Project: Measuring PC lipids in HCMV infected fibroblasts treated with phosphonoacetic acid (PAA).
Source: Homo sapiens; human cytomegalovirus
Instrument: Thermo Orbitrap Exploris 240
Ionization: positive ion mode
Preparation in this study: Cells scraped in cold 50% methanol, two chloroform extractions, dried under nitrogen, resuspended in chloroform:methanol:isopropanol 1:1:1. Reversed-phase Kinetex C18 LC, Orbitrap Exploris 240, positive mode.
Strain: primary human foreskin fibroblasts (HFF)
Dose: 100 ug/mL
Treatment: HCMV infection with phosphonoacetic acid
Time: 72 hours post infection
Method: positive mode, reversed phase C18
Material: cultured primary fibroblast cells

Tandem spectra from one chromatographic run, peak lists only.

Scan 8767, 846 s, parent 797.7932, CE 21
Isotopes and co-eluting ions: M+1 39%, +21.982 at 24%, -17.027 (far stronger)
88.0200 789
118.9074 887
152.0393 728
546.7490 798
588.8395 999
635.8406 845
640.9485 748
722.6879 920

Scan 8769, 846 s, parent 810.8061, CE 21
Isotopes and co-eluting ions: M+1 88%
212.9881 782
376.2232 772
439.3366 999
576.1232 785
717.8416 782
776.8168 735
801.7354 741

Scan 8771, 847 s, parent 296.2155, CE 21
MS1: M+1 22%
125.1072 249
207.1855 495
296.2154 999

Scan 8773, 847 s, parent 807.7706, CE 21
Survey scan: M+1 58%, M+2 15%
102.1277 999
118.0939 826
120.0761 816
317.1682 881
505.4522 820

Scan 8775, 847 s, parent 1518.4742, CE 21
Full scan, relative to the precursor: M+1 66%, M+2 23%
217.9436 146
238.2448 121
273.2902 112
327.1439 112
369.3520 999
370.3544 392
588.1359 145
629.7490 137
640.3472 136
771.7067 165
781.7656 173
786.6290 139
832.2847 131
897.1553 132

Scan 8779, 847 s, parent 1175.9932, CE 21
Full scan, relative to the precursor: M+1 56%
207.1318 52
257.8355 59
413.2663 999
414.2707 459
420.2654 47
634.9401 67
637.1062 45
827.5574 65
1153.3989 56

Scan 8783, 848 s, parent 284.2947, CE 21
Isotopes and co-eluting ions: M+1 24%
284.0546 13
284.2946 999

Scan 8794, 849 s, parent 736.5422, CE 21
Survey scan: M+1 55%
110.0462 34
202.8664 32
255.8810 35
298.1769 37
302.8852 38
335.8092 29
387.9691 30
411.4693 29
438.4586 37
495.2672 63
539.1730 38
551.3294 78
607.3918 140
663.4555 96
736.5430 999

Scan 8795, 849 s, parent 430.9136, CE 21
60.0809 78
64.9773 133
98.9842 31
158.9640 999
227.8217 30
248.8765 30
430.9154 163

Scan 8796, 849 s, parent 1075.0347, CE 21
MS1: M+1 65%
202.0885 33
415.1003 31
557.6185 37
685.4349 100
1075.0364 999

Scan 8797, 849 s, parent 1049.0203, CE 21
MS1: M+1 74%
176.8732 57
189.9154 75
261.2119 66
278.0498 69
820.3608 71
1049.0179 999

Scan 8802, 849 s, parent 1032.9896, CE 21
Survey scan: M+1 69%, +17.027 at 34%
171.1984 31
729.3806 29
822.3879 25
911.0377 27
1032.9880 999
